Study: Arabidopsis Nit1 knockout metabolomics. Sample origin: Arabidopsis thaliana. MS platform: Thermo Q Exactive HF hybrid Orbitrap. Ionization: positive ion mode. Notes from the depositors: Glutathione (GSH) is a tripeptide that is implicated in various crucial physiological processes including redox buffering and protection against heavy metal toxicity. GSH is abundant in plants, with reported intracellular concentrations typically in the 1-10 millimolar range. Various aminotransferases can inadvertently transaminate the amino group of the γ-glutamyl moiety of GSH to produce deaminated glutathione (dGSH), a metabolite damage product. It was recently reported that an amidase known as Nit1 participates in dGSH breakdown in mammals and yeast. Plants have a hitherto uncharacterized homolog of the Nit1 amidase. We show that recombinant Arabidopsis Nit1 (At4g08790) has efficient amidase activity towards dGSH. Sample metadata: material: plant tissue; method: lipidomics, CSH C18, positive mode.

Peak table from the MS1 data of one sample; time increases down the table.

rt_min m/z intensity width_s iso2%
5.73 214.1092 4.1e5 3 -
5.73 214.0307 3.3e5 4 -
5.74 214.1019 1.4e6 25 -
5.74 159.0306 9.0e5 25 -
5.74 214.1465 4.1e5 17 -
5.75 479.3934 3.2e5 6 -
5.76 789.6167 2.3e6 4 12
5.76 547.3464 1.5e6 3 17
5.76 812.6925 6.9e5 4 -
5.76 887.5657 5.9e5 6 -
5.76 767.6316 5.4e5 3 -
5.76 151.0756 4.4e5 4 -
5.76 869.5587 4.2e5 5 -
5.76 582.5100 4.0e5 2 -
5.76 811.6735 3.3e5 3 -
5.76 850.6393 1.9e6 4 16
5.76 828.6569 1.3e6 5 20
5.76 788.5191 1.2e6 5 15
5.76 796.5842 3.9e5 4 -
5.76 191.0708 3.9e5 2 -
5.76 186.1353 3.5e5 4 -
5.77 236.1680 1.8e6 16 -
5.77 515.4135 1.3e6 4 -
5.77 791.5660 8.7e5 4 -
5.77 758.5703 7.1e5 4 -
5.77 242.1210 6.9e5 43 -
5.77 955.6348 5.4e5 4 -
5.77 760.5852 4.9e5 5 -
5.77 780.5546 3.4e5 5 -
5.77 194.1215 3.4e5 10 -
5.78 130.1615 3.3e5 10 -
5.79 200.0740 7.9e5 25 -
5.79 537.5365 4.8e5 4 -
5.79 919.5590 1.3e6 4 24
5.79 800.6177 1.1e6 4 12
5.79 537.3958 1.0e6 4 -
5.79 540.5358 9.0e5 3 -
5.79 834.6003 6.0e5 3 -
5.79 258.0980 5.7e5 59 -
5.79 338.3422 3.4e5 8 -
